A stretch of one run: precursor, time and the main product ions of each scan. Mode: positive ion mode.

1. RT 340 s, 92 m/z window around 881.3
- 842.507 | 100
- 843.510 | 46
- 864.486 | 36
- 923.357 | 31
- 929.382 | 19
- 865.489 | 17
- 844.516 | 13
- 476.188 | 12
- 924.355 | 11
- 886.472 | 11
- 925.381 | 10
- 454.201 | 9
- 842.440 | 8
- 846.478 | 6

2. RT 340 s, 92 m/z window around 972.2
- 975.401 | 100
- 976.407 | 46
- 997.378 | 41
- 998.387 | 20
- 810.324 | 17
- 792.310 | 16
- 663.265 | 12
- 957.387 | 12
- 977.409 | 11
- 1013.354 | 10
- 741.301 | 9
- 939.375 | 9
- 681.277 | 8
- 999.387 | 8

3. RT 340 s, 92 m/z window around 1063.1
- 476.187 | 100
- 901.265 | 71
- 454.202 | 64
- 975.409 | 57
- 945.219 | 43
- 1022.225 | 43
- 931.274 | 43
- 924.368 | 42
- 961.291 | 42
- 1066.248 | 41
- 949.265 | 38
- 978.297 | 37
- 1011.297 | 36
- 977.222 | 35

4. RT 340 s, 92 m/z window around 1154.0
- 476.186 | 100
- 842.454 | 60
- 454.211 | 58
- 929.374 | 56
- 923.356 | 54
- 987.161 | 54
- 828.407 | 41
- 924.371 | 41
- 980.200 | 40
- 985.218 | 38
- 969.942 | 36
- 969.129 | 36
- 983.285 | 35
- 953.300 | 34

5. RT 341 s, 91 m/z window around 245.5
- 216.615 | 100
- 235.588 | 61
- 218.613 | 44
- 130.063 | 36
- 217.114 | 28
- 223.062 | 25
- 236.090 | 15
- 243.573 | 13
- 149.020 | 11
- 207.029 | 11
- 267.059 | 11
- 281.048 | 11
- 182.959 | 11
- 205.083 | 10

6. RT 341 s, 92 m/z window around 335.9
- 338.455 | 100
- 120.079 | 56
- 281.048 | 47
- 338.789 | 42
- 297.080 | 36
- 433.643 | 27
- 333.137 | 27
- 343.776 | 24
- 294.157 | 15
- 344.112 | 13
- 299.068 | 13
- 301.138 | 13
- 333.794 | 12
- 282.049 | 11

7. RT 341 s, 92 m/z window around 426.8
- 432.223 | 100
- 421.757 | 39
- 228.133 | 37
- 433.227 | 24
- 422.259 | 14
- 672.400 | 13
- 472.284 | 10
- 412.750 | 8
- 673.404 | 4
- 743.434 | 4
- 229.134 | 4
- 211.104 | 4

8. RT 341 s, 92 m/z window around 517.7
- 166.084 | 100
- 810.324 | 95
- 120.078 | 75
- 507.176 | 69
- 499.193 | 66
- 488.201 | 45
- 792.311 | 42
- 811.324 | 38
- 507.677 | 37
- 499.695 | 31
- 479.198 | 29
- 277.115 | 27
- 663.266 | 26
- 850.310 | 23

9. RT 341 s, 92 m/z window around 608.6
- 187.141 | 100
- 858.930 | 97
- 859.431 | 82
- 573.286 | 66
- 599.346 | 57
- 572.950 | 48
- 215.136 | 46
- 571.354 | 40
- 573.624 | 33
- 572.969 | 31
- 859.919 | 28
- 724.045 | 24
- 860.440 | 24
- 648.293 | 22

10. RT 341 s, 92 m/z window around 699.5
- 672.399 | 100
- 743.434 | 46
- 673.405 | 39
- 583.192 | 23
- 685.130 | 23
- 685.158 | 15
- 744.451 | 13
- 476.179 | 13
- 454.204 | 12
- 686.137 | 12
- 187.142 | 10
- 674.146 | 10
- 455.204 | 10
- 674.383 | 9

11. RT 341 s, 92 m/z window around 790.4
- 792.313 | 100
- 810.318 | 100
- 811.323 | 39
- 793.319 | 32
- 774.300 | 21
- 663.267 | 18
- 645.252 | 16
- 481.261 | 16
- 775.299 | 15
- 476.179 | 15
- 794.320 | 15
- 832.312 | 14
- 782.325 | 12
- 811.368 | 11

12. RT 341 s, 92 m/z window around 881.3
- 842.508 | 100
- 843.510 | 40
- 864.483 | 16
- 844.504 | 12
- 865.484 | 6
- 923.356 | 5

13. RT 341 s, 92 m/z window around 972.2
- 975.404 | 100
- 976.404 | 42
- 997.380 | 31
- 977.402 | 17
- 957.395 | 15
- 998.387 | 15
- 792.307 | 14
- 810.322 | 13
- 663.269 | 13
- 1013.353 | 10
- 939.377 | 8
- 999.386 | 7
- 645.253 | 6
- 681.280 | 6

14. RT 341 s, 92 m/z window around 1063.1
- 842.451 | 100
- 476.185 | 66
- 454.201 | 58
- 918.243 | 51
- 945.204 | 50
- 1066.238 | 49
- 972.281 | 49
- 1020.314 | 48
- 934.210 | 48
- 1036.244 | 47
- 976.340 | 45
- 949.242 | 43
- 931.264 | 43
- 1004.313 | 41

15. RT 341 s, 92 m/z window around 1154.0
- 476.181 | 100
- 843.434 | 65
- 1022.163 | 56
- 812.434 | 50
- 842.447 | 45
- 999.919 | 43
- 1140.234 | 42
- 455.211 | 38
- 936.814 | 38
- 929.232 | 38
- 1014.455 | 36
- 1009.226 | 36
- 995.255 | 35
- 953.297 | 35

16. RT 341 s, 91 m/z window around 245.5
- 216.614 | 100
- 235.588 | 83
- 218.612 | 74
- 223.061 | 68
- 130.063 | 67
- 217.110 | 50
- 272.168 | 49
- 281.048 | 39
- 149.021 | 36
- 279.157 | 34
- 207.030 | 32
- 267.060 | 30
- 182.958 | 30
- 205.083 | 26

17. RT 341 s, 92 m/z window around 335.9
- 338.456 | 100
- 281.049 | 89
- 294.156 | 72
- 297.080 | 72
- 120.078 | 61
- 338.789 | 45
- 333.134 | 34
- 301.138 | 28
- 299.069 | 26
- 294.492 | 25
- 433.643 | 24
- 343.779 | 23
- 282.047 | 22
- 299.479 | 20

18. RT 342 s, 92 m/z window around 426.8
- 421.758 | 100
- 432.222 | 50
- 672.401 | 34
- 422.260 | 32
- 472.284 | 29
- 412.751 | 24
- 228.132 | 21
- 433.228 | 14
- 743.437 | 12
- 571.352 | 11
- 673.404 | 11
- 171.110 | 10
- 413.254 | 9
- 422.762 | 8

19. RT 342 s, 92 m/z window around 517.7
- 166.083 | 100
- 810.322 | 95
- 499.192 | 90
- 120.078 | 77
- 507.175 | 68
- 488.206 | 54
- 792.311 | 47
- 811.325 | 40
- 507.680 | 36
- 499.692 | 30
- 479.202 | 28
- 663.268 | 28
- 277.116 | 27
- 441.797 | 27

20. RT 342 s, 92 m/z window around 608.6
- 858.935 | 100
- 187.142 | 97
- 571.352 | 68
- 573.288 | 59
- 859.421 | 51
- 572.956 | 50
- 215.137 | 44
- 859.924 | 34
- 599.344 | 32
- 573.628 | 29
- 724.047 | 27
- 644.671 | 24
- 723.712 | 23
- 724.386 | 21

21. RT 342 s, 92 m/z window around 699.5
- 672.403 | 100
- 685.139 | 36
- 673.402 | 35
- 743.437 | 33
- 583.202 | 16
- 744.439 | 14
- 686.138 | 11
- 674.402 | 11
- 687.128 | 6
- 701.103 | 6
- 663.271 | 5
- 682.389 | 5

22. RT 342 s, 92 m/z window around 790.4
- 810.322 | 100
- 481.258 | 92
- 620.265 | 82
- 792.303 | 74
- 518.323 | 36
- 774.300 | 36
- 793.318 | 30
- 754.443 | 30
- 621.255 | 29
- 810.354 | 29
- 482.263 | 28
- 756.280 | 27
- 775.305 | 26
- 811.329 | 22

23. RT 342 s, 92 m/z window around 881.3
- 842.505 | 100
- 843.508 | 41
- 844.508 | 12
- 864.485 | 7

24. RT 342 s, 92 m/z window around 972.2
- 975.403 | 100
- 997.381 | 40
- 976.406 | 39
- 957.393 | 19
- 810.317 | 18
- 793.319 | 15
- 998.385 | 13
- 958.382 | 13
- 1013.339 | 13
- 977.407 | 12
- 663.261 | 12
- 792.303 | 11
- 811.324 | 10
- 774.309 | 9

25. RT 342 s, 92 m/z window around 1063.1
- 902.278 | 100
- 842.457 | 73
- 903.266 | 67
- 919.252 | 63
- 901.263 | 60
- 812.509 | 55
- 934.217 | 54
- 844.361 | 52
- 975.421 | 49
- 886.491 | 48
- 878.674 | 48
- 843.454 | 47
- 924.247 | 45
- 882.356 | 44

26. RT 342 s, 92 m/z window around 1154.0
- 828.394 | 100
- 908.412 | 83
- 476.181 | 72
- 829.419 | 63
- 685.127 | 62
- 1048.185 | 59
- 834.480 | 53
- 1019.296 | 53
- 861.567 | 48
- 969.354 | 46
- 893.456 | 44
- 922.513 | 42
- 1031.817 | 41
- 1029.385 | 41

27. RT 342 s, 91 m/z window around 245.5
- 223.061 | 100
- 272.168 | 78
- 218.613 | 70
- 216.613 | 52
- 267.061 | 51
- 281.505 | 50
- 235.589 | 48
- 149.020 | 45
- 217.107 | 45
- 279.157 | 44
- 182.959 | 41
- 207.030 | 41
- 281.047 | 40
- 205.084 | 38

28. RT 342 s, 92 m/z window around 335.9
- 281.049 | 100
- 294.156 | 94
- 297.079 | 60
- 294.492 | 39
- 120.079 | 31
- 338.453 | 28
- 282.050 | 27
- 301.140 | 24
- 299.070 | 24
- 299.480 | 20
- 283.046 | 16
- 298.078 | 16
- 372.207 | 10
- 308.086 | 10

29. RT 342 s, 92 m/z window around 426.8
- 421.758 | 100
- 672.400 | 37
- 422.260 | 33
- 472.285 | 28
- 412.751 | 24
- 432.221 | 13
- 743.436 | 13
- 571.351 | 12
- 673.404 | 12
- 171.110 | 10
- 413.253 | 9
- 422.760 | 8
- 473.285 | 7
- 272.162 | 6

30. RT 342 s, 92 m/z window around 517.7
- 166.083 | 100
- 810.319 | 77
- 441.799 | 59
- 120.078 | 51
- 499.194 | 46
- 507.180 | 43
- 187.142 | 35
- 792.305 | 32
- 527.255 | 29
- 445.793 | 29
- 489.240 | 29
- 488.201 | 28
- 480.202 | 25
- 811.317 | 23

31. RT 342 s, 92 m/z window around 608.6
- 187.142 | 100
- 571.350 | 64
- 215.135 | 44
- 859.428 | 41
- 572.959 | 39
- 858.916 | 33
- 724.047 | 32
- 573.290 | 31
- 858.947 | 27
- 599.342 | 25
- 859.934 | 24
- 724.376 | 23
- 808.406 | 20
- 860.438 | 19

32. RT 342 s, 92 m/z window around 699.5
- 672.403 | 100
- 743.432 | 40
- 685.136 | 31
- 673.404 | 31
- 744.434 | 13
- 583.190 | 7
- 674.400 | 7
- 583.219 | 5
- 686.140 | 5
- 701.104 | 5
- 687.136 | 5
- 725.417 | 5

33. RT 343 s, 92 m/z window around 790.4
- 481.262 | 100
- 620.264 | 79
- 518.328 | 42
- 810.336 | 37
- 792.298 | 36
- 482.261 | 32
- 793.363 | 30
- 820.448 | 28
- 621.273 | 25
- 790.382 | 24
- 810.309 | 23
- 657.329 | 23
- 794.349 | 22
- 685.149 | 22

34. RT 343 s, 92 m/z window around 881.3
- 842.507 | 100
- 843.510 | 40
- 864.490 | 12
- 844.510 | 11
- 898.436 | 5
- 865.496 | 5

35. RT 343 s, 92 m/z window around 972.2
- 975.403 | 100
- 976.399 | 50
- 997.386 | 42
- 842.437 | 26
- 828.399 | 21
- 792.304 | 20
- 977.386 | 20
- 958.403 | 18
- 998.392 | 18
- 957.405 | 17
- 975.445 | 16
- 844.398 | 15
- 663.276 | 15
- 886.452 | 14

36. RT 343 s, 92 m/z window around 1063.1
- 843.435 | 100
- 824.460 | 92
- 842.498 | 89
- 812.427 | 76
- 842.431 | 70
- 937.869 | 70
- 836.400 | 70
- 909.596 | 69
- 868.466 | 68
- 850.138 | 67
- 843.355 | 67
- 804.509 | 65
- 976.417 | 64
- 935.520 | 62

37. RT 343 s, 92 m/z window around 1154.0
- 961.822 | 100
- 947.299 | 85
- 813.430 | 83
- 868.975 | 81
- 797.427 | 78
- 921.211 | 75
- 843.430 | 71
- 826.500 | 71
- 1033.813 | 69
- 962.417 | 67
- 897.329 | 64
- 842.440 | 62
- 837.086 | 62
- 943.333 | 57

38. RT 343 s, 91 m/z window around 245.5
- 223.061 | 100
- 272.168 | 76
- 149.020 | 64
- 281.047 | 52
- 207.029 | 51
- 267.060 | 50
- 217.104 | 46
- 182.958 | 45
- 279.154 | 33
- 223.985 | 33
- 205.081 | 32
- 239.086 | 27
- 141.956 | 26
- 273.165 | 26

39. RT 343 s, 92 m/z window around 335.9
- 281.048 | 100
- 294.153 | 93
- 297.079 | 71
- 304.166 | 62
- 323.138 | 35
- 294.490 | 34
- 301.482 | 30
- 301.138 | 29
- 312.800 | 29
- 299.477 | 26
- 282.051 | 23
- 299.061 | 23
- 173.127 | 20
- 298.079 | 20

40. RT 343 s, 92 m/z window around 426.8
- 421.759 | 100
- 449.723 | 36
- 672.400 | 36
- 422.260 | 32
- 472.284 | 28
- 412.751 | 26
- 450.225 | 16
- 743.435 | 12
- 571.351 | 12
- 673.402 | 11
- 173.125 | 11
- 413.252 | 10
- 171.110 | 10
- 698.321 | 9

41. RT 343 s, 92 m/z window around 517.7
- 489.178 | 100
- 441.796 | 79
- 324.097 | 54
- 187.140 | 39
- 810.320 | 33
- 166.084 | 33
- 442.797 | 32
- 445.792 | 31
- 489.238 | 31
- 120.079 | 26
- 326.112 | 26
- 490.178 | 24
- 443.799 | 19
- 507.177 | 18

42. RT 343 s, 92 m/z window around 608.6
- 607.327 | 100
- 608.329 | 34
- 187.141 | 22
- 629.301 | 16
- 859.429 | 16
- 458.219 | 14
- 215.136 | 13
- 571.305 | 12
- 589.317 | 11
- 858.931 | 10
- 201.120 | 10
- 573.295 | 9
- 476.231 | 9
- 571.352 | 9

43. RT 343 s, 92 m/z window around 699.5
- 672.399 | 100
- 685.133 | 41
- 743.438 | 30
- 673.398 | 29
- 698.319 | 13
- 694.353 | 12
- 686.134 | 11
- 744.430 | 10
- 583.192 | 8
- 699.327 | 6
- 701.106 | 6
- 674.394 | 5
- 187.140 | 5
- 669.326 | 5

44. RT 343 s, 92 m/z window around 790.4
- 481.261 | 100
- 620.260 | 84
- 793.344 | 56
- 793.374 | 44
- 482.262 | 40
- 621.271 | 37
- 518.320 | 36
- 797.393 | 32
- 642.637 | 25
- 795.357 | 25
- 775.446 | 23
- 833.501 | 22
- 832.482 | 22
- 753.451 | 21

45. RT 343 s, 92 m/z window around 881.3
- 842.505 | 100
- 843.510 | 41
- 898.438 | 35
- 899.435 | 15
- 864.491 | 12
- 844.509 | 10
- 865.500 | 5
- 920.424 | 5

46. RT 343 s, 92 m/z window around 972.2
- 975.401 | 100
- 976.409 | 62
- 952.364 | 55
- 957.415 | 34
- 842.437 | 33
- 812.415 | 32
- 834.390 | 31
- 966.987 | 30
- 828.403 | 29
- 939.353 | 29
- 741.288 | 29
- 955.458 | 28
- 810.306 | 28
- 936.389 | 28

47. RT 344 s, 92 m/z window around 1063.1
- 876.389 | 100
- 837.420 | 98
- 852.365 | 95
- 1075.516 | 94
- 886.433 | 93
- 946.316 | 81
- 927.406 | 80
- 825.457 | 79
- 942.321 | 69
- 874.461 | 67
- 861.988 | 66
- 1076.494 | 66
- 844.595 | 65
- 837.508 | 65

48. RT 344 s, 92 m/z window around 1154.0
- 940.637 | 100
- 900.542 | 73
- 889.278 | 73
- 915.019 | 66
- 968.623 | 63
- 752.096 | 60
- 853.347 | 56
- 828.402 | 55
- 935.270 | 50
- 849.358 | 48
- 1122.514 | 46
- 1120.553 | 45
- 1110.407 | 45
- 1058.850 | 44

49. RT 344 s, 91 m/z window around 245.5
- 215.762 | 100
- 223.061 | 97
- 279.155 | 62
- 279.623 | 56
- 281.047 | 54
- 267.059 | 49
- 217.103 | 43
- 182.958 | 43
- 207.029 | 41
- 216.097 | 37
- 221.764 | 37
- 149.020 | 37
- 272.167 | 30
- 205.084 | 30

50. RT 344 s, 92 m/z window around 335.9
- 304.167 | 100
- 323.140 | 57
- 304.669 | 25
- 173.126 | 22
- 132.100 | 22
- 458.220 | 20
- 281.048 | 17
- 323.639 | 16
- 301.481 | 16
- 331.127 | 15
- 201.121 | 14
- 476.230 | 13
- 312.800 | 12
- 297.080 | 12

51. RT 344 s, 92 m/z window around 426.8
- 449.723 | 100
- 421.757 | 56
- 450.226 | 38
- 698.323 | 26
- 173.126 | 21
- 672.400 | 20
- 422.258 | 19
- 472.284 | 16
- 412.751 | 15
- 450.726 | 11
- 201.121 | 10
- 699.327 | 9
- 694.347 | 8
- 743.435 | 7

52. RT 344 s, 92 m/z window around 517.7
- 489.177 | 100
- 324.098 | 54
- 490.182 | 28
- 326.112 | 22
- 441.797 | 21
- 181.093 | 21
- 458.219 | 15
- 136.072 | 15
- 476.232 | 11
- 445.791 | 10
- 296.102 | 10
- 442.799 | 10
- 187.141 | 9
- 491.179 | 9

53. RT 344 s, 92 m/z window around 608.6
- 607.327 | 100
- 608.329 | 29
- 629.306 | 16
- 458.220 | 14
- 571.307 | 13
- 476.231 | 11
- 201.121 | 9
- 589.315 | 8
- 407.210 | 7
- 357.173 | 7
- 440.209 | 7
- 609.330 | 6
- 233.147 | 6
- 371.190 | 6

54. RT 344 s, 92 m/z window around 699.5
- 672.398 | 100
- 698.323 | 62
- 685.134 | 50
- 607.322 | 48
- 694.348 | 41
- 673.406 | 36
- 743.435 | 35
- 617.221 | 33
- 699.326 | 27
- 661.243 | 26
- 616.213 | 19
- 533.195 | 19
- 583.211 | 19
- 686.135 | 17

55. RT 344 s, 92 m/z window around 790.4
- 481.263 | 100
- 620.261 | 99
- 793.354 | 98
- 645.272 | 81
- 629.299 | 72
- 651.293 | 68
- 794.356 | 60
- 793.376 | 51
- 798.373 | 48
- 797.397 | 45
- 734.158 | 45
- 652.304 | 44
- 775.447 | 42
- 601.240 | 41

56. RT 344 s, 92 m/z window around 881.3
- 842.502 | 100
- 898.441 | 91
- 843.510 | 43
- 899.438 | 43
- 864.488 | 36
- 900.441 | 13
- 865.491 | 13
- 585.237 | 11
- 886.468 | 11
- 451.261 | 9
- 844.509 | 9
- 579.318 | 9
- 694.350 | 9
- 920.422 | 8

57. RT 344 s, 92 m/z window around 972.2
- 898.451 | 100
- 936.399 | 92
- 975.389 | 87
- 834.418 | 72
- 976.396 | 65
- 942.393 | 62
- 914.334 | 59
- 908.328 | 59
- 952.383 | 58
- 930.306 | 57
- 874.379 | 56
- 892.376 | 56
- 727.302 | 50
- 997.396 | 45

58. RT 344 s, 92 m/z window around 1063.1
- 842.438 | 100
- 873.909 | 73
- 629.295 | 70
- 843.454 | 66
- 886.476 | 62
- 651.288 | 48
- 810.028 | 44
- 834.411 | 41
- 946.247 | 40
- 829.075 | 39
- 905.214 | 39
- 812.453 | 37
- 887.458 | 37
- 978.803 | 37

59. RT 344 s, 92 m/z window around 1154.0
- 651.296 | 100
- 874.387 | 95
- 533.192 | 81
- 842.444 | 62
- 864.499 | 59
- 629.321 | 57
- 966.363 | 53
- 607.257 | 53
- 828.391 | 51
- 937.311 | 50
- 1027.715 | 46
- 972.841 | 45
- 907.808 | 43
- 1078.133 | 42

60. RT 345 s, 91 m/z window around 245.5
- 215.763 | 100
- 279.624 | 56
- 221.767 | 32
- 216.097 | 29
- 223.061 | 22
- 210.436 | 21
- 221.088 | 19
- 287.100 | 13
- 264.065 | 13
- 279.115 | 11
- 281.048 | 11
- 267.059 | 11
- 280.125 | 10
- 182.959 | 10

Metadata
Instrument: TripleTOF 6600
